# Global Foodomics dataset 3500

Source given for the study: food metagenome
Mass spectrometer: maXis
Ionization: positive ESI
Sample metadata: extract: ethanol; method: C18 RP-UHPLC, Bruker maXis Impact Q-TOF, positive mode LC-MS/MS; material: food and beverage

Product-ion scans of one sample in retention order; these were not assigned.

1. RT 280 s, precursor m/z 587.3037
| m/z | rel. int. |
|---|---|
| 137.0551 | 8 |
| 184.0732 | 9 |
| 196.0966 | 3 |
| 197.0784 | 3 |
| 203.0453 | 3 |
| 209.0761 | 8 |
| 211.0918 | 4 |
| 215.0581 | 3 |
| 255.1169 | 3 |
| 267.0869 | 3 |
| 307.1592 | 3 |
| 323.1448 | 4 |
| 329.1442 | 3 |
| 341.1547 | 4 |
| 345.1523 | 3 |
| 355.1766 | 3 |
| 423.2406 | 4 |
| 426.2520 | 3 |
| 455.9877 | 3 |
| 487.2242 | 3 |
| 558.0154 | 22 |
| 585.2889 | 40 |
| 587.3034 | 100 |

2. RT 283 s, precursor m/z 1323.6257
| m/z | rel. int. |
|---|---|
| 85.0284 | 9 |
| 97.0260 | 10 |
| 105.0174 | 17 |
| 127.0385 | 34 |
| 129.0561 | 9 |
| 145.0473 | 24 |
| 147.0649 | 25 |
| 159.0281 | 12 |
| 189.1620 | 9 |
| 203.1791 | 16 |
| 213.0388 | 22 |
| 217.1933 | 12 |
| 231.0478 | 17 |
| 249.0594 | 42 |
| 273.0605 | 18 |
| 291.0690 | 10 |
| 327.0691 | 12 |
| 345.0807 | 9 |
| 363.0923 | 13 |
| 381.0987 | 25 |
| 405.3509 | 27 |
| 406.3573 | 15 |
| 423.3615 | 100 |
| 424.3633 | 37 |
| 441.3718 | 73 |
| 442.3788 | 21 |
| 599.3925 | 26 |
| 617.3994 | 10 |

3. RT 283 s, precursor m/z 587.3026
| m/z | rel. int. |
|---|---|
| 95.0863 | 5 |
| 123.0395 | 9 |
| 133.1028 | 5 |
| 184.0727 | 12 |
| 209.0803 | 8 |
| 237.1135 | 5 |
| 267.1134 | 7 |
| 283.1171 | 5 |
| 309.1248 | 6 |
| 322.1895 | 5 |
| 339.1768 | 6 |
| 353.1592 | 6 |
| 382.2016 | 5 |
| 475.9892 | 8 |
| 558.0159 | 30 |
| 585.2913 | 62 |
| 587.3038 | 100 |

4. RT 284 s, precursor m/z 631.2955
| m/z | rel. int. |
|---|---|
| 85.0274 | 31 |
| 101.0225 | 9 |
| 127.0380 | 12 |
| 129.0538 | 30 |
| 141.0170 | 27 |
| 145.0480 | 100 |
| 147.0639 | 18 |
| 147.1161 | 9 |
| 159.0276 | 10 |
| 161.1308 | 11 |
| 163.1465 | 8 |
| 175.1478 | 10 |
| 177.1616 | 10 |
| 187.1471 | 18 |
| 189.1627 | 15 |
| 201.1630 | 22 |
| 203.1781 | 12 |
| 205.1586 | 8 |
| 233.1533 | 11 |
| 247.1668 | 11 |
| 290.1866 | 17 |
| 395.2909 | 8 |
| 407.3326 | 19 |
| 423.3273 | 15 |
| 435.3250 | 41 |
| 436.3299 | 15 |
| 453.3373 | 35 |
| 454.3388 | 9 |

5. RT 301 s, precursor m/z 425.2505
| m/z | rel. int. |
|---|---|
| 107.0851 | 8 |
| 123.0435 | 8 |
| 165.0506 | 7 |
| 181.0789 | 6 |
| 193.0842 | 13 |
| 209.0816 | 11 |
| 209.1144 | 6 |
| 213.0732 | 6 |
| 217.1928 | 6 |
| 237.0732 | 7 |
| 237.1078 | 7 |
| 239.1269 | 6 |
| 248.1668 | 7 |
| 251.1150 | 6 |
| 267.1169 | 8 |
| 269.1287 | 8 |
| 285.0991 | 6 |
| 351.1763 | 7 |
| 367.1726 | 16 |
| 381.1897 | 6 |
| 385.1895 | 6 |
| 423.2370 | 29 |
| 425.2505 | 100 |

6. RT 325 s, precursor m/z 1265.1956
| m/z | rel. int. |
|---|---|
| 70.0656 | 6 |
| 110.0710 | 7 |
| 120.0798 | 28 |
| 171.1479 | 43 |
| 199.1443 | 14 |
| 217.1178 | 70 |
| 218.1256 | 9 |
| 219.1496 | 5 |
| 233.1272 | 5 |
| 235.1180 | 7 |
| 245.0935 | 6 |
| 245.1277 | 7 |
| 274.1285 | 5 |
| 318.1521 | 7 |
| 336.1664 | 10 |
| 354.1756 | 26 |
| 374.1692 | 11 |
| 467.2649 | 5 |
| 521.1986 | 6 |
| 1199.1523 | 7 |
| 1216.1857 | 10 |
| 1234.1891 | 10 |
| 1234.5272 | 5 |
| 1243.5140 | 7 |
| 1243.8594 | 22 |
| 1244.1998 | 14 |
| 1259.1895 | 13 |
| 1265.1969 | 100 |

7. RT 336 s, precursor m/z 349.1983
| m/z | rel. int. |
|---|---|
| 105.0716 | 4 |
| 123.0783 | 7 |
| 131.0705 | 6 |
| 139.0038 | 5 |
| 147.1140 | 6 |
| 153.0187 | 4 |
| 221.0791 | 5 |
| 251.1251 | 26 |
| 252.1291 | 4 |
| 263.0932 | 5 |
| 291.1539 | 5 |
| 347.1783 | 5 |
| 349.1961 | 100 |

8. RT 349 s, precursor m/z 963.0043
| m/z | rel. int. |
|---|---|
| 85.0279 | 17 |
| 129.0541 | 31 |
| 147.0639 | 22 |
| 175.1482 | 7 |
| 203.1773 | 7 |
| 219.1724 | 10 |
| 331.0965 | 11 |
| 423.3636 | 22 |
| 424.3655 | 9 |
| 441.3742 | 20 |
| 445.1330 | 9 |
| 481.0888 | 12 |
| 491.2376 | 21 |
| 491.7470 | 10 |
| 500.2466 | 20 |
| 500.7462 | 18 |
| 507.1327 | 100 |
| 508.1376 | 21 |
| 541.1137 | 8 |
| 645.2980 | 8 |
| 645.7988 | 8 |
| 720.4166 | 7 |
| 733.8134 | 8 |
| 735.4139 | 7 |
| 808.4321 | 7 |
| 808.9416 | 9 |
| 835.4161 | 10 |
| 963.0067 | 8 |

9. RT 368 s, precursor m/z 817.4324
| m/z | rel. int. |
|---|---|
| 123.0416 | 4 |
| 137.0562 | 9 |
| 179.1047 | 4 |
| 181.0846 | 8 |
| 184.0724 | 11 |
| 194.1161 | 4 |
| 197.0768 | 6 |
| 207.0994 | 3 |
| 209.0782 | 4 |
| 211.0934 | 5 |
| 223.0968 | 3 |
| 237.1089 | 7 |
| 239.0925 | 4 |
| 253.1029 | 4 |
| 275.2013 | 5 |
| 285.1391 | 4 |
| 325.1622 | 4 |
| 327.1402 | 5 |
| 338.1297 | 4 |
| 357.1593 | 3 |
| 361.0730 | 6 |
| 399.1578 | 4 |
| 403.2037 | 3 |
| 427.2018 | 3 |
| 459.2188 | 5 |
| 499.2567 | 3 |
| 815.4233 | 4 |
| 817.4355 | 100 |

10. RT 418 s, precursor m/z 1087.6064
| m/z | rel. int. |
|---|---|
| 85.0278 | 3 |
| 123.0398 | 3 |
| 129.0532 | 6 |
| 141.0165 | 5 |
| 145.0861 | 6 |
| 147.0643 | 6 |
| 159.0284 | 3 |
| 161.1340 | 3 |
| 177.1637 | 5 |
| 189.1636 | 4 |
| 191.1784 | 3 |
| 201.1614 | 3 |
| 203.1779 | 4 |
| 205.1582 | 4 |
| 205.1961 | 3 |
| 217.1955 | 8 |
| 305.0848 | 3 |
| 365.3179 | 5 |
| 405.3524 | 20 |
| 406.3530 | 7 |
| 423.3618 | 100 |
| 424.3654 | 30 |
| 425.3672 | 6 |
| 581.3859 | 7 |
| 582.3848 | 4 |
| 599.3931 | 13 |
| 600.4001 | 6 |
| 622.0312 | 4 |

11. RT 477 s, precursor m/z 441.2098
| m/z | rel. int. |
|---|---|
| 97.0646 | 5 |
| 98.9824 | 34 |
| 109.1006 | 5 |
| 121.0600 | 7 |
| 123.0400 | 20 |
| 125.0601 | 4 |
| 127.0124 | 18 |
| 137.0576 | 5 |
| 155.0089 | 54 |
| 164.0804 | 6 |
| 177.0866 | 5 |
| 179.0685 | 5 |
| 181.0829 | 4 |
| 183.0408 | 48 |
| 184.0425 | 4 |
| 193.0832 | 4 |
| 197.0769 | 7 |
| 209.0774 | 7 |
| 235.1287 | 7 |
| 237.1084 | 11 |
| 238.1073 | 5 |
| 239.2371 | 4 |
| 255.1164 | 7 |
| 267.1218 | 5 |
| 313.2737 | 100 |
| 314.2772 | 20 |
| 340.3202 | 6 |
| 367.1707 | 4 |

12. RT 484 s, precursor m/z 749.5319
| m/z | rel. int. |
|---|---|
| 95.0832 | 5 |
| 109.0992 | 4 |
| 121.1005 | 4 |
| 123.0402 | 10 |
| 137.0563 | 5 |
| 151.1461 | 4 |
| 165.1603 | 4 |
| 184.0724 | 53 |
| 185.0753 | 6 |
| 195.0022 | 5 |
| 197.0768 | 8 |
| 209.0781 | 4 |
| 239.2357 | 6 |
| 255.1234 | 5 |
| 265.2500 | 8 |
| 313.2749 | 10 |
| 314.2774 | 5 |
| 339.2900 | 5 |
| 341.1626 | 4 |
| 357.1533 | 4 |
| 493.3879 | 3 |
| 532.4108 | 3 |
| 575.5052 | 4 |
| 577.5186 | 100 |
| 578.5204 | 36 |
| 579.5250 | 8 |
| 630.4807 | 4 |
| 747.4937 | 4 |

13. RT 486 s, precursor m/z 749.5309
| m/z | rel. int. |
|---|---|
| 71.0846 | 3 |
| 83.0835 | 4 |
| 86.0974 | 4 |
| 95.0815 | 4 |
| 109.1014 | 7 |
| 123.0408 | 11 |
| 123.0799 | 3 |
| 181.0814 | 4 |
| 184.0716 | 65 |
| 195.0010 | 7 |
| 195.0965 | 4 |
| 197.0748 | 5 |
| 209.0772 | 6 |
| 237.1093 | 6 |
| 248.2446 | 3 |
| 265.2527 | 8 |
| 311.1450 | 4 |
| 313.2721 | 6 |
| 317.2133 | 3 |
| 329.1588 | 5 |
| 385.1806 | 4 |
| 467.3694 | 5 |
| 507.4013 | 4 |
| 532.4022 | 5 |
| 577.5192 | 100 |
| 578.5228 | 59 |
| 579.5262 | 11 |
| 746.4956 | 5 |

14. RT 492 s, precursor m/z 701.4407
| m/z | rel. int. |
|---|---|
| 95.0836 | 14 |
| 123.0400 | 34 |
| 137.0559 | 21 |
| 137.0953 | 9 |
| 145.0977 | 10 |
| 155.0075 | 10 |
| 165.0521 | 9 |
| 195.0951 | 9 |
| 197.0772 | 20 |
| 209.0766 | 10 |
| 237.1087 | 14 |
| 253.1044 | 9 |
| 263.2033 | 16 |
| 265.1077 | 9 |
| 273.1848 | 38 |
| 275.1994 | 9 |
| 283.1160 | 10 |
| 289.1781 | 13 |
| 291.1956 | 15 |
| 313.2720 | 15 |
| 323.1425 | 11 |
| 365.2299 | 11 |
| 383.1680 | 11 |
| 585.4506 | 13 |
| 601.4465 | 9 |
| 603.4632 | 100 |
| 604.4666 | 34 |
| 699.4435 | 41 |

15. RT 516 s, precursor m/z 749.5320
| m/z | rel. int. |
|---|---|
| 95.0842 | 3 |
| 123.0401 | 6 |
| 123.1152 | 3 |
| 137.0570 | 5 |
| 181.0832 | 3 |
| 184.0719 | 69 |
| 185.0741 | 4 |
| 193.0832 | 3 |
| 195.0024 | 8 |
| 195.0965 | 5 |
| 196.0052 | 3 |
| 197.0785 | 9 |
| 209.0774 | 3 |
| 239.2370 | 6 |
| 247.2398 | 4 |
| 265.2538 | 8 |
| 283.1152 | 3 |
| 295.1497 | 3 |
| 313.2726 | 10 |
| 341.1591 | 3 |
| 552.5067 | 3 |
| 575.5058 | 6 |
| 576.5003 | 3 |
| 577.5169 | 100 |
| 578.5219 | 45 |
| 579.5289 | 9 |
| 746.4861 | 3 |
| 746.5115 | 3 |

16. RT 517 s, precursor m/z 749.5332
| m/z | rel. int. |
|---|---|
| 85.1012 | 5 |
| 95.0855 | 5 |
| 109.1001 | 5 |
| 123.0411 | 4 |
| 123.1161 | 5 |
| 137.0567 | 6 |
| 149.1328 | 4 |
| 184.0719 | 73 |
| 185.0751 | 3 |
| 195.0027 | 10 |
| 237.1054 | 3 |
| 239.2343 | 7 |
| 253.1042 | 3 |
| 265.2556 | 7 |
| 313.2719 | 9 |
| 339.2881 | 6 |
| 349.1589 | 4 |
| 507.4026 | 3 |
| 575.5040 | 4 |
| 576.5026 | 3 |
| 577.5198 | 100 |
| 578.5227 | 40 |
| 579.5251 | 8 |
| 633.4522 | 3 |
| 648.4926 | 3 |
| 649.4368 | 3 |
| 746.4744 | 4 |
| 747.4807 | 3 |

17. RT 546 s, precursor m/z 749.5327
| m/z | rel. int. |
|---|---|
| 85.1006 | 3 |
| 95.0841 | 4 |
| 109.0994 | 3 |
| 123.0407 | 5 |
| 135.1136 | 3 |
| 184.0725 | 60 |
| 185.0769 | 2 |
| 195.0039 | 11 |
| 195.0987 | 3 |
| 197.0781 | 4 |
| 209.0774 | 5 |
| 211.0915 | 3 |
| 237.1086 | 3 |
| 239.2375 | 10 |
| 265.2514 | 4 |
| 295.1524 | 2 |
| 313.2708 | 6 |
| 314.2783 | 3 |
| 323.1428 | 3 |
| 329.1594 | 2 |
| 339.2928 | 3 |
| 552.5027 | 3 |
| 575.4987 | 8 |
| 576.5078 | 3 |
| 577.5192 | 100 |
| 578.5226 | 37 |
| 579.5244 | 8 |
| 651.4646 | 4 |

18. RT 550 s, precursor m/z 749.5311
| m/z | rel. int. |
|---|---|
| 83.0845 | 3 |
| 85.1002 | 2 |
| 95.0843 | 4 |
| 97.0984 | 2 |
| 109.0997 | 4 |
| 121.0987 | 2 |
| 123.0405 | 4 |
| 135.1146 | 3 |
| 137.0556 | 4 |
| 184.0722 | 64 |
| 185.0752 | 3 |
| 195.0013 | 10 |
| 197.0789 | 3 |
| 209.0768 | 2 |
| 223.0922 | 2 |
| 237.1085 | 2 |
| 239.2372 | 6 |
| 247.2411 | 3 |
| 265.2542 | 7 |
| 313.2728 | 5 |
| 339.2874 | 3 |
| 575.5015 | 3 |
| 577.5177 | 100 |
| 578.5222 | 42 |
| 579.5225 | 7 |
| 651.4639 | 5 |
| 652.4608 | 3 |
| 746.5047 | 3 |

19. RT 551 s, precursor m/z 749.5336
| m/z | rel. int. |
|---|---|
| 83.0851 | 3 |
| 95.0858 | 4 |
| 109.1012 | 4 |
| 121.1002 | 3 |
| 123.0405 | 5 |
| 135.1152 | 3 |
| 149.1309 | 3 |
| 181.0809 | 3 |
| 184.0718 | 64 |
| 185.0790 | 3 |
| 195.0016 | 12 |
| 197.0781 | 4 |
| 209.0761 | 5 |
| 211.0949 | 3 |
| 223.0938 | 3 |
| 239.2356 | 8 |
| 240.2397 | 3 |
| 255.1170 | 3 |
| 265.2501 | 7 |
| 313.2741 | 5 |
| 385.1823 | 3 |
| 552.5046 | 5 |
| 575.5019 | 7 |
| 576.5062 | 3 |
| 577.5170 | 100 |
| 578.5225 | 50 |
| 579.5264 | 9 |
| 651.4623 | 5 |

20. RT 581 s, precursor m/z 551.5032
| m/z | rel. int. |
|---|---|
| 95.0843 | 14 |
| 109.0996 | 31 |
| 123.0397 | 56 |
| 137.0560 | 33 |
| 137.1317 | 16 |
| 165.0526 | 14 |
| 179.0648 | 16 |
| 181.0828 | 18 |
| 193.0810 | 19 |
| 195.0983 | 18 |
| 223.0941 | 22 |
| 235.1296 | 13 |
| 237.1077 | 31 |
| 239.2341 | 21 |
| 240.2385 | 15 |
| 251.1252 | 30 |
| 253.1042 | 18 |
| 271.1096 | 14 |
| 277.1396 | 21 |
| 279.1201 | 22 |
| 293.1317 | 27 |
| 295.1135 | 14 |
| 295.1494 | 24 |
| 307.1484 | 24 |
| 309.1695 | 18 |
| 311.1470 | 15 |
| 323.1442 | 24 |
| 551.5015 | 100 |

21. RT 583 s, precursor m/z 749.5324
| m/z | rel. int. |
|---|---|
| 95.0846 | 6 |
| 109.0984 | 4 |
| 123.0408 | 7 |
| 135.1156 | 4 |
| 181.0813 | 4 |
| 184.0717 | 61 |
| 195.0022 | 15 |
| 197.0756 | 6 |
| 209.0778 | 5 |
| 223.0915 | 3 |
| 237.1066 | 4 |
| 239.2342 | 9 |
| 265.2521 | 7 |
| 313.2733 | 10 |
| 351.1750 | 4 |
| 357.1522 | 5 |
| 467.3718 | 18 |
| 468.3751 | 4 |
| 507.4057 | 8 |
| 535.4327 | 5 |
| 575.4979 | 7 |
| 576.5062 | 3 |
| 577.5179 | 100 |
| 578.5222 | 38 |
| 579.5238 | 13 |
| 589.4796 | 8 |
| 746.4920 | 4 |
| 747.3721 | 3 |

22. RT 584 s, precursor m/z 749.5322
| m/z | rel. int. |
|---|---|
| 81.0692 | 4 |
| 95.0854 | 7 |
| 109.1000 | 6 |
| 123.0402 | 5 |
| 137.0548 | 5 |
| 137.1325 | 4 |
| 184.0720 | 63 |
| 195.0007 | 18 |
| 197.0766 | 6 |
| 209.0766 | 5 |
| 239.2347 | 9 |
| 247.2418 | 4 |
| 265.2533 | 7 |
| 311.1464 | 4 |
| 313.2745 | 13 |
| 339.2924 | 4 |
| 385.1811 | 5 |
| 467.3751 | 17 |
| 468.3750 | 6 |
| 507.4019 | 7 |
| 535.4335 | 5 |
| 552.5139 | 4 |
| 575.5015 | 9 |
| 577.5184 | 100 |
| 578.5218 | 43 |
| 579.5253 | 9 |
| 589.4878 | 6 |
| 746.5106 | 4 |

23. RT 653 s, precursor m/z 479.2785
| m/z | rel. int. |
|---|---|
| 91.0528 | 13 |
| 97.0635 | 15 |
| 109.0990 | 7 |
| 119.0599 | 7 |
| 123.0407 | 10 |
| 123.0795 | 14 |
| 135.1186 | 6 |
| 137.0562 | 7 |
| 177.0872 | 6 |
| 179.0676 | 10 |
| 181.0836 | 12 |
| 193.0826 | 8 |
| 195.0986 | 6 |
| 197.0807 | 6 |
| 198.0870 | 6 |
| 207.0995 | 6 |
| 224.1175 | 40 |
| 225.1242 | 28 |
| 226.1293 | 12 |
| 235.1268 | 7 |
| 237.1085 | 15 |
| 251.1267 | 8 |
| 254.1534 | 9 |
| 303.1474 | 8 |
| 421.2020 | 13 |
| 422.2103 | 18 |
| 423.2161 | 8 |
| 479.2797 | 100 |

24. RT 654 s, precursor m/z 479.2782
| m/z | rel. int. |
|---|---|
| 91.0533 | 16 |
| 97.0647 | 6 |
| 109.0999 | 5 |
| 121.0622 | 5 |
| 123.0399 | 10 |
| 123.0791 | 8 |
| 134.0706 | 7 |
| 137.0560 | 6 |
| 177.0863 | 5 |
| 179.0661 | 7 |
| 181.0847 | 14 |
| 197.0786 | 7 |
| 198.0900 | 6 |
| 224.1178 | 41 |
| 225.1241 | 32 |
| 226.1307 | 13 |
| 235.1298 | 6 |
| 237.1076 | 10 |
| 251.1232 | 8 |
| 254.1539 | 12 |
| 277.1425 | 6 |
| 303.1455 | 9 |
| 334.1334 | 6 |
| 374.2193 | 8 |
| 421.2035 | 13 |
| 422.2095 | 15 |
| 423.2140 | 7 |
| 479.2792 | 100 |

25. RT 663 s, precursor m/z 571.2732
| m/z | rel. int. |
|---|---|
| 97.0655 | 27 |
| 99.0431 | 28 |
| 123.0406 | 100 |
| 123.0781 | 21 |
| 137.0553 | 31 |
| 179.0663 | 26 |
| 179.1024 | 25 |
| 181.0817 | 61 |
| 193.0814 | 28 |
| 195.0973 | 35 |
| 197.0751 | 44 |
| 209.0761 | 39 |
| 221.1147 | 23 |
| 235.1282 | 25 |
| 237.1098 | 53 |
| 251.1275 | 34 |
| 253.1050 | 40 |
| 279.1139 | 22 |
| 279.1592 | 23 |
| 295.1517 | 48 |
| 309.1275 | 22 |
| 311.1446 | 55 |
| 323.1443 | 41 |
| 325.1590 | 25 |
| 327.1385 | 23 |
| 329.1556 | 37 |
| 569.2900 | 23 |
| 569.4896 | 26 |

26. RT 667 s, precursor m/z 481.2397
| m/z | rel. int. |
|---|---|
| 97.0644 | 12 |
| 109.0632 | 12 |
| 109.1009 | 11 |
| 113.0595 | 11 |
| 123.0408 | 29 |
| 123.0816 | 16 |
| 124.0841 | 14 |
| 137.0571 | 18 |
| 164.0777 | 11 |
| 179.0671 | 21 |
| 181.0842 | 23 |
| 193.0827 | 13 |
| 195.0997 | 12 |
| 197.0787 | 13 |
| 209.0780 | 14 |
| 221.1138 | 12 |
| 223.0929 | 12 |
| 224.1161 | 42 |
| 225.1256 | 37 |
| 235.1282 | 18 |
| 237.1092 | 29 |
| 253.1034 | 12 |
| 254.1529 | 15 |
| 351.1773 | 12 |
| 374.2210 | 12 |
| 422.2089 | 15 |
| 479.2791 | 100 |
| 481.2359 | 15 |

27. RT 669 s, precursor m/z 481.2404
| m/z | rel. int. |
|---|---|
| 91.0539 | 10 |
| 109.1002 | 10 |
| 123.0400 | 34 |
| 123.0789 | 13 |
| 123.1150 | 13 |
| 137.0567 | 10 |
| 163.0706 | 9 |
| 179.0678 | 16 |
| 181.0851 | 21 |
| 193.0808 | 21 |
| 195.0986 | 17 |
| 209.0785 | 12 |
| 223.0935 | 14 |
| 224.1161 | 34 |
| 225.1225 | 18 |
| 235.1276 | 12 |
| 237.1097 | 27 |
| 251.0904 | 9 |
| 251.1232 | 10 |
| 254.1543 | 16 |
| 265.1075 | 9 |
| 277.1424 | 9 |
| 279.1184 | 9 |
| 295.1517 | 17 |
| 351.1774 | 12 |
| 422.2085 | 14 |
| 479.2778 | 100 |
| 481.2412 | 16 |

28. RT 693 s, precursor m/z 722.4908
| m/z | rel. int. |
|---|---|
| 123.0409 | 3 |
| 123.0795 | 2 |
| 137.0568 | 2 |
| 193.0827 | 2 |
| 195.0992 | 2 |
| 197.0777 | 2 |
| 223.0932 | 2 |
| 237.1108 | 2 |
| 255.1192 | 1 |
| 311.1473 | 2 |
| 367.1745 | 2 |
| 383.1411 | 3 |
| 439.2042 | 16 |
| 440.2044 | 4 |
| 495.2657 | 92 |
| 496.2696 | 27 |
| 497.2760 | 5 |
| 551.3283 | 100 |
| 552.3332 | 38 |
| 553.3316 | 8 |
| 607.3920 | 90 |
| 608.3937 | 39 |
| 609.3995 | 8 |
| 663.4523 | 68 |
| 664.4555 | 27 |
| 665.4630 | 6 |
| 685.4363 | 43 |
| 686.4410 | 10 |

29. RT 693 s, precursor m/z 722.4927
| m/z | rel. int. |
|---|---|
| 123.0417 | 2 |
| 137.0569 | 2 |
| 179.1051 | 1 |
| 181.0819 | 2 |
| 195.0999 | 1 |
| 197.0778 | 3 |
| 237.1092 | 2 |
| 295.1522 | 2 |
| 323.1467 | 2 |
| 329.1588 | 1 |
| 363.1772 | 2 |
| 383.1409 | 3 |
| 439.2039 | 18 |
| 440.2071 | 6 |
| 495.2666 | 95 |
| 496.2692 | 28 |
| 497.2709 | 4 |
| 551.3282 | 100 |
| 552.3311 | 32 |
| 553.3375 | 7 |
| 607.3908 | 89 |
| 608.3947 | 37 |
| 609.3964 | 9 |
| 663.4541 | 55 |
| 664.4568 | 27 |
| 665.4583 | 5 |
| 685.4363 | 45 |
| 686.4397 | 10 |

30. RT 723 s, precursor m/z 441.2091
| m/z | rel. int. |
|---|---|
| 97.0650 | 17 |
| 121.0623 | 16 |
| 123.0402 | 100 |
| 123.0787 | 12 |
| 137.0557 | 26 |
| 165.0530 | 14 |
| 177.0891 | 15 |
| 179.0668 | 32 |
| 179.1033 | 25 |
| 181.0814 | 25 |
| 193.0832 | 38 |
| 195.0988 | 25 |
| 197.0777 | 22 |
| 209.0770 | 32 |
| 211.0950 | 13 |
| 221.1143 | 13 |
| 223.0923 | 23 |
| 235.1306 | 24 |
| 237.1079 | 70 |
| 251.0864 | 15 |
| 251.1241 | 32 |
| 253.1000 | 13 |
| 255.1193 | 17 |
| 267.1195 | 20 |
| 283.1148 | 12 |
| 295.1486 | 13 |
| 311.1461 | 14 |
| 439.2300 | 18 |

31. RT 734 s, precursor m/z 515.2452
| m/z | rel. int. |
|---|---|
| 123.0402 | 100 |
| 137.0551 | 34 |
| 139.0711 | 22 |
| 165.0508 | 20 |
| 177.0873 | 18 |
| 179.0672 | 52 |
| 181.0831 | 38 |
| 193.0833 | 25 |
| 195.0976 | 39 |
| 197.0766 | 61 |
| 209.0761 | 54 |
| 211.0942 | 27 |
| 223.0920 | 52 |
| 235.1293 | 21 |
| 237.1106 | 47 |
| 238.1118 | 21 |
| 251.1253 | 33 |
| 253.1030 | 22 |
| 253.1382 | 18 |
| 255.1177 | 19 |
| 267.1199 | 37 |
| 269.1325 | 18 |
| 271.1143 | 27 |
| 283.1156 | 19 |
| 295.1488 | 18 |
| 297.1290 | 19 |
| 311.1462 | 28 |
| 325.1646 | 16 |

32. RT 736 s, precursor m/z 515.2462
| m/z | rel. int. |
|---|---|
| 123.0409 | 100 |
| 124.0844 | 13 |
| 137.0557 | 61 |
| 165.0513 | 13 |
| 179.0648 | 33 |
| 179.0989 | 13 |
| 181.0822 | 36 |
| 183.0632 | 16 |
| 193.0830 | 31 |
| 195.0979 | 20 |
| 197.0782 | 58 |
| 209.0772 | 53 |
| 211.0922 | 23 |
| 217.1038 | 20 |
| 223.0916 | 37 |
| 235.1283 | 14 |
| 237.1072 | 56 |
| 251.0881 | 13 |
| 251.1226 | 16 |
| 253.1033 | 25 |
| 255.1208 | 31 |
| 267.1175 | 16 |
| 271.1155 | 16 |
| 283.1145 | 24 |
| 295.1520 | 24 |
| 311.1442 | 21 |
| 325.1607 | 13 |
| 513.2705 | 22 |

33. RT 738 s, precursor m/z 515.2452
| m/z | rel. int. |
|---|---|
| 123.0403 | 100 |
| 137.0573 | 32 |
| 165.0504 | 18 |
| 179.0681 | 23 |
| 181.0830 | 54 |
| 183.0608 | 19 |
| 193.0823 | 15 |
| 195.0990 | 31 |
| 197.0784 | 51 |
| 209.0775 | 52 |
| 211.0932 | 14 |
| 221.1136 | 19 |
| 223.0933 | 24 |
| 235.1298 | 19 |
| 237.1087 | 55 |
| 251.1240 | 29 |
| 253.1035 | 19 |
| 253.1424 | 16 |
| 255.1194 | 21 |
| 267.1222 | 22 |
| 269.1362 | 16 |
| 271.1155 | 22 |
| 283.1146 | 21 |
| 295.1486 | 21 |
| 325.1593 | 28 |
| 357.1487 | 20 |
| 513.2662 | 14 |
| 515.2380 | 15 |

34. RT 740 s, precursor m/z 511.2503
| m/z | rel. int. |
|---|---|
| 121.0610 | 26 |
| 123.0404 | 100 |
| 137.0554 | 54 |
| 163.0720 | 26 |
| 165.0512 | 20 |
| 179.0667 | 33 |
| 181.0822 | 52 |
| 193.0824 | 36 |
| 195.0983 | 30 |
| 197.0776 | 44 |
| 209.0773 | 74 |
| 221.1133 | 27 |
| 223.0923 | 37 |
| 235.1291 | 32 |
| 237.1105 | 67 |
| 249.1075 | 22 |
| 251.0858 | 20 |
| 251.1232 | 46 |
| 253.1022 | 25 |
| 265.1029 | 27 |
| 267.1186 | 58 |
| 295.1132 | 23 |
| 295.1492 | 31 |
| 323.1449 | 20 |
| 325.1619 | 23 |
| 351.1781 | 20 |
| 509.2598 | 32 |
| 511.2516 | 26 |

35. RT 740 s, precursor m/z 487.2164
| m/z | rel. int. |
|---|---|
| 121.0611 | 14 |
| 123.0408 | 60 |
| 123.0796 | 16 |
| 137.0560 | 50 |
| 179.0650 | 22 |
| 179.1032 | 12 |
| 181.0823 | 41 |
| 183.0629 | 11 |
| 193.0840 | 15 |
| 195.0969 | 27 |
| 197.0773 | 58 |
| 198.0797 | 11 |
| 207.0972 | 12 |
| 209.0777 | 100 |
| 211.0929 | 14 |
| 223.0932 | 27 |
| 235.1284 | 15 |
| 237.1085 | 12 |
| 249.1088 | 14 |
| 251.1227 | 14 |
| 253.1033 | 12 |
| 255.1161 | 12 |
| 267.1235 | 21 |
| 271.1130 | 14 |
| 281.1359 | 11 |
| 283.1165 | 22 |
| 297.1278 | 21 |
| 325.1619 | 11 |

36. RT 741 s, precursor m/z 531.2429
| m/z | rel. int. |
|---|---|
| 121.0615 | 15 |
| 123.0399 | 100 |
| 137.0555 | 37 |
| 165.0505 | 22 |
| 179.0684 | 15 |
| 179.1008 | 14 |
| 181.0833 | 31 |
| 193.0834 | 18 |
| 195.0980 | 25 |
| 197.0771 | 34 |
| 209.0773 | 31 |
| 211.0933 | 14 |
| 223.0955 | 14 |
| 235.1289 | 14 |
| 237.1097 | 40 |
| 251.1243 | 25 |
| 253.1037 | 17 |
| 255.1180 | 21 |
| 267.1223 | 18 |
| 271.1115 | 18 |
| 283.1131 | 15 |
| 295.1488 | 14 |
| 311.1483 | 14 |
| 329.1538 | 17 |
| 341.1617 | 14 |
| 529.2634 | 16 |
| 529.3686 | 16 |
| 529.4505 | 25 |

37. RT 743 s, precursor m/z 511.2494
| m/z | rel. int. |
|---|---|
| 121.0610 | 17 |
| 123.0406 | 100 |
| 137.0569 | 17 |
| 163.0726 | 15 |
| 179.0696 | 24 |
| 179.1041 | 16 |
| 181.0815 | 38 |
| 191.0677 | 21 |
| 193.0830 | 49 |
| 195.0971 | 23 |
| 197.0763 | 31 |
| 207.0970 | 18 |
| 209.0766 | 56 |
| 223.0942 | 21 |
| 235.1293 | 17 |
| 237.1086 | 52 |
| 251.0887 | 17 |
| 251.1217 | 31 |
| 253.1050 | 22 |
| 267.1191 | 40 |
| 277.1401 | 14 |
| 279.1151 | 18 |
| 293.1391 | 15 |
| 295.1481 | 23 |
| 307.1499 | 15 |
| 323.1416 | 18 |
| 325.1585 | 14 |
| 509.2660 | 22 |

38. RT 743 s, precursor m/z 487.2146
| m/z | rel. int. |
|---|---|
| 121.0612 | 17 |
| 123.0408 | 72 |
| 124.0457 | 12 |
| 125.0202 | 11 |
| 137.0557 | 42 |
| 138.0636 | 14 |
| 181.0824 | 46 |
| 183.0655 | 12 |
| 193.0822 | 26 |
| 195.0983 | 16 |
| 197.0777 | 76 |
| 207.0976 | 13 |
| 209.0768 | 100 |
| 210.0824 | 11 |
| 223.0941 | 28 |
| 237.1111 | 14 |
| 251.1241 | 12 |
| 255.1167 | 29 |
| 265.1043 | 15 |
| 267.1224 | 37 |
| 271.1177 | 11 |
| 277.1391 | 12 |
| 281.1349 | 21 |
| 283.1139 | 16 |
| 295.1513 | 13 |
| 297.1322 | 12 |
| 311.1442 | 13 |
| 487.2148 | 12 |

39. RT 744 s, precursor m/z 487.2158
| m/z | rel. int. |
|---|---|
| 121.0628 | 20 |
| 123.0404 | 100 |
| 137.0569 | 56 |
| 165.0491 | 22 |
| 179.0668 | 28 |
| 179.1048 | 15 |
| 181.0797 | 26 |
| 183.0616 | 29 |
| 193.0813 | 34 |
| 195.0975 | 41 |
| 197.0762 | 48 |
| 207.1001 | 22 |
| 209.0767 | 99 |
| 210.0808 | 18 |
| 211.0932 | 15 |
| 223.0942 | 48 |
| 235.1283 | 17 |
| 237.1100 | 28 |
| 239.0863 | 15 |
| 253.1043 | 17 |
| 265.1029 | 17 |
| 267.1200 | 33 |
| 281.1337 | 22 |
| 283.1137 | 25 |
| 297.1281 | 39 |
| 357.1514 | 16 |
| 431.3532 | 19 |
| 485.2627 | 19 |

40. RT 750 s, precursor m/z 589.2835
| m/z | rel. int. |
|---|---|
| 121.0618 | 20 |
| 123.0404 | 100 |
| 137.0557 | 37 |
| 179.0663 | 35 |
| 181.0817 | 34 |
| 193.0826 | 25 |
| 195.0996 | 30 |
| 197.0763 | 69 |
| 209.0779 | 53 |
| 211.0940 | 32 |
| 223.0922 | 21 |
| 237.1090 | 51 |
| 251.1221 | 30 |
| 253.1055 | 23 |
| 255.1200 | 29 |
| 267.1186 | 21 |
| 271.1143 | 28 |
| 283.1144 | 42 |
| 293.1353 | 21 |
| 295.1519 | 41 |
| 311.1474 | 27 |
| 329.1573 | 49 |
| 345.1549 | 21 |
| 357.1529 | 24 |
| 587.3063 | 19 |
| 587.3979 | 21 |
| 587.4627 | 20 |
| 587.5490 | 39 |

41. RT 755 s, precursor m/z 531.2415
| m/z | rel. int. |
|---|---|
| 123.0409 | 100 |
| 137.0557 | 60 |
| 165.0504 | 28 |
| 179.0660 | 36 |
| 181.0834 | 61 |
| 193.0830 | 21 |
| 195.0978 | 45 |
| 197.0762 | 68 |
| 209.0774 | 60 |
| 211.0938 | 39 |
| 223.0910 | 17 |
| 237.1083 | 35 |
| 251.1213 | 25 |
| 253.1019 | 27 |
| 253.1392 | 19 |
| 255.1174 | 35 |
| 267.1202 | 27 |
| 268.1219 | 15 |
| 269.1313 | 28 |
| 271.1136 | 26 |
| 283.1143 | 17 |
| 295.1503 | 19 |
| 311.1446 | 25 |
| 329.1552 | 25 |
| 529.2576 | 26 |
| 529.3492 | 16 |
| 529.4187 | 27 |
| 529.4612 | 34 |

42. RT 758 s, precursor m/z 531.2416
| m/z | rel. int. |
|---|---|
| 123.0406 | 100 |
| 137.0557 | 47 |
| 151.0716 | 16 |
| 165.0519 | 14 |
| 177.0867 | 13 |
| 179.0668 | 31 |
| 181.0826 | 43 |
| 193.0820 | 24 |
| 195.0969 | 26 |
| 197.0782 | 64 |
| 207.0973 | 13 |
| 209.0770 | 38 |
| 211.0924 | 27 |
| 221.1160 | 13 |
| 237.1089 | 39 |
| 251.1236 | 16 |
| 253.1026 | 14 |
| 255.1159 | 15 |
| 267.1186 | 18 |
| 271.1148 | 22 |
| 279.1182 | 13 |
| 283.1176 | 17 |
| 295.1499 | 26 |
| 309.1315 | 13 |
| 311.1458 | 15 |
| 529.3571 | 17 |
| 529.4254 | 32 |
| 529.4528 | 32 |

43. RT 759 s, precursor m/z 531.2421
| m/z | rel. int. |
|---|---|
| 123.0405 | 100 |
| 137.0551 | 62 |
| 165.0508 | 26 |
| 179.0658 | 41 |
| 181.0817 | 48 |
| 193.0821 | 50 |
| 195.0979 | 37 |
| 197.0769 | 86 |
| 209.0778 | 63 |
| 211.0919 | 44 |
| 221.1139 | 25 |
| 223.0920 | 38 |
| 235.1313 | 28 |
| 237.1076 | 54 |
| 251.0876 | 27 |
| 251.1238 | 30 |
| 253.1035 | 30 |
| 255.1178 | 54 |
| 267.1195 | 28 |
| 271.1159 | 39 |
| 281.1360 | 26 |
| 295.1534 | 24 |
| 309.1622 | 22 |
| 311.1402 | 27 |
| 529.3468 | 25 |
| 529.3875 | 25 |
| 529.4211 | 43 |
| 529.4528 | 30 |

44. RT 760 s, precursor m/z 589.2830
| m/z | rel. int. |
|---|---|
| 123.0406 | 100 |
| 137.0560 | 42 |
| 165.0519 | 19 |
| 179.0668 | 24 |
| 181.0828 | 44 |
| 193.0842 | 31 |
| 195.0983 | 31 |
| 197.0777 | 54 |
| 209.0770 | 34 |
| 211.0941 | 28 |
| 223.0912 | 26 |
| 235.1305 | 21 |
| 237.1096 | 30 |
| 251.1226 | 20 |
| 253.1035 | 17 |
| 255.1175 | 22 |
| 267.1213 | 22 |
| 271.1150 | 21 |
| 283.1110 | 25 |
| 309.1689 | 19 |
| 311.1450 | 23 |
| 323.1453 | 20 |
| 327.1388 | 18 |
| 329.1550 | 47 |
| 587.3066 | 19 |
| 587.4148 | 18 |
| 587.5489 | 39 |
| 589.2859 | 24 |

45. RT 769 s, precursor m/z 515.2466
| m/z | rel. int. |
|---|---|
| 121.0609 | 10 |
| 123.0406 | 100 |
| 137.0553 | 39 |
| 177.0884 | 15 |
| 179.0661 | 32 |
| 179.1019 | 11 |
| 181.0825 | 37 |
| 193.0818 | 24 |
| 195.0983 | 28 |
| 197.0771 | 39 |
| 209.0778 | 55 |
| 211.0934 | 19 |
| 223.0908 | 21 |
| 237.1084 | 34 |
| 239.0892 | 10 |
| 251.0883 | 11 |
| 251.1239 | 21 |
| 253.1025 | 16 |
| 255.1193 | 21 |
| 265.1015 | 14 |
| 267.1223 | 15 |
| 271.1155 | 20 |
| 283.1144 | 15 |
| 295.1516 | 14 |
| 297.1319 | 15 |
| 325.1588 | 19 |
| 513.2357 | 14 |
| 513.2681 | 22 |

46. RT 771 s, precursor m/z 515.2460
| m/z | rel. int. |
|---|---|
| 123.0399 | 100 |
| 137.0562 | 59 |
| 165.0487 | 14 |
| 177.0876 | 13 |
| 179.0668 | 25 |
| 179.1025 | 17 |
| 181.0824 | 62 |
| 193.0826 | 30 |
| 195.1000 | 22 |
| 197.0776 | 61 |
| 209.0778 | 53 |
| 211.0947 | 19 |
| 221.1137 | 25 |
| 223.0923 | 35 |
| 237.1085 | 57 |
| 249.1117 | 14 |
| 251.1249 | 27 |
| 253.1024 | 18 |
| 255.1186 | 26 |
| 267.1184 | 39 |
| 269.1340 | 13 |
| 271.1135 | 24 |
| 295.1515 | 13 |
| 297.1331 | 16 |
| 311.1445 | 18 |
| 325.1595 | 16 |
| 513.2562 | 14 |
| 515.2448 | 17 |

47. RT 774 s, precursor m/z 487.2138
| m/z | rel. int. |
|---|---|
| 123.0407 | 68 |
| 125.0205 | 12 |
| 137.0565 | 37 |
| 163.0698 | 11 |
| 165.0517 | 12 |
| 179.0658 | 21 |
| 181.0821 | 24 |
| 183.0603 | 12 |
| 193.0824 | 26 |
| 195.0984 | 17 |
| 197.0771 | 59 |
| 209.0771 | 100 |
| 210.0811 | 16 |
| 211.0952 | 13 |
| 223.0941 | 41 |
| 237.1118 | 21 |
| 251.1228 | 13 |
| 255.1188 | 11 |
| 267.1192 | 33 |
| 279.1190 | 12 |
| 279.1535 | 11 |
| 283.1132 | 21 |
| 297.1288 | 16 |
| 325.1577 | 11 |
| 357.1481 | 12 |
| 485.2339 | 12 |
| 485.2737 | 13 |
| 485.3537 | 12 |

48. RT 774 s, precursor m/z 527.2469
| m/z | rel. int. |
|---|---|
| 123.0408 | 100 |
| 137.0545 | 46 |
| 163.0706 | 23 |
| 165.0502 | 20 |
| 179.0663 | 32 |
| 179.1028 | 20 |
| 181.0829 | 50 |
| 193.0820 | 38 |
| 195.0964 | 36 |
| 197.0772 | 38 |
| 209.0771 | 96 |
| 211.0914 | 19 |
| 221.1118 | 25 |
| 223.0937 | 48 |
| 237.1094 | 51 |
| 249.1104 | 25 |
| 251.0888 | 21 |
| 251.1256 | 29 |
| 253.1053 | 23 |
| 265.1018 | 33 |
| 267.1189 | 61 |
| 269.1336 | 21 |
| 281.0992 | 19 |
| 283.1137 | 24 |
| 295.1517 | 22 |
| 309.1649 | 21 |
| 325.1600 | 23 |
| 525.2675 | 22 |

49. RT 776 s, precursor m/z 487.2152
| m/z | rel. int. |
|---|---|
| 121.0608 | 12 |
| 123.0403 | 66 |
| 137.0551 | 54 |
| 139.0722 | 12 |
| 165.0510 | 18 |
| 179.0668 | 19 |
| 179.1013 | 11 |
| 181.0820 | 35 |
| 191.0688 | 15 |
| 193.0824 | 28 |
| 195.0974 | 26 |
| 197.0779 | 50 |
| 209.0771 | 100 |
| 211.0918 | 22 |
| 223.0930 | 43 |
| 237.1077 | 17 |
| 239.0884 | 13 |
| 251.0868 | 12 |
| 251.1229 | 16 |
| 255.1192 | 22 |
| 267.1180 | 23 |
| 271.1140 | 12 |
| 281.1342 | 14 |
| 283.1126 | 27 |
| 295.1562 | 14 |
| 297.1283 | 18 |
| 325.1625 | 15 |
| 357.1516 | 15 |

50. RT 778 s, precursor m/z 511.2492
| m/z | rel. int. |
|---|---|
| 121.0605 | 33 |
| 123.0404 | 100 |
| 137.0558 | 45 |
| 179.0668 | 28 |
| 179.1025 | 20 |
| 181.0813 | 50 |
| 193.0822 | 59 |
| 195.0962 | 29 |
| 197.0774 | 33 |
| 209.0773 | 54 |
| 221.1123 | 26 |
| 223.0924 | 26 |
| 235.1283 | 21 |
| 237.1097 | 64 |
| 239.0900 | 20 |
| 251.0870 | 24 |
| 251.1256 | 36 |
| 253.1037 | 23 |
| 255.1193 | 23 |
| 265.1062 | 32 |
| 267.1199 | 49 |
| 293.1348 | 23 |
| 295.1165 | 21 |
| 295.1497 | 22 |
| 325.1595 | 23 |
| 509.2565 | 45 |
| 509.3097 | 21 |
| 511.2486 | 25 |

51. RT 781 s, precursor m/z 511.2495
| m/z | rel. int. |
|---|---|
| 121.0611 | 21 |
| 123.0404 | 100 |
| 137.0555 | 38 |
| 163.0718 | 18 |
| 165.0513 | 16 |
| 179.0679 | 20 |
| 179.1042 | 17 |
| 181.0835 | 39 |
| 193.0818 | 35 |
| 195.0984 | 27 |
| 197.0777 | 29 |
| 207.0994 | 19 |
| 209.0784 | 69 |
| 223.0917 | 26 |
| 235.1296 | 19 |
| 237.1092 | 42 |
| 249.1102 | 26 |
| 251.1259 | 28 |
| 253.1037 | 21 |
| 267.1193 | 42 |
| 279.1208 | 19 |
| 293.1342 | 16 |
| 295.1121 | 23 |
| 295.1520 | 20 |
| 309.1314 | 17 |
| 323.1437 | 22 |
| 509.2617 | 49 |
| 511.2476 | 24 |
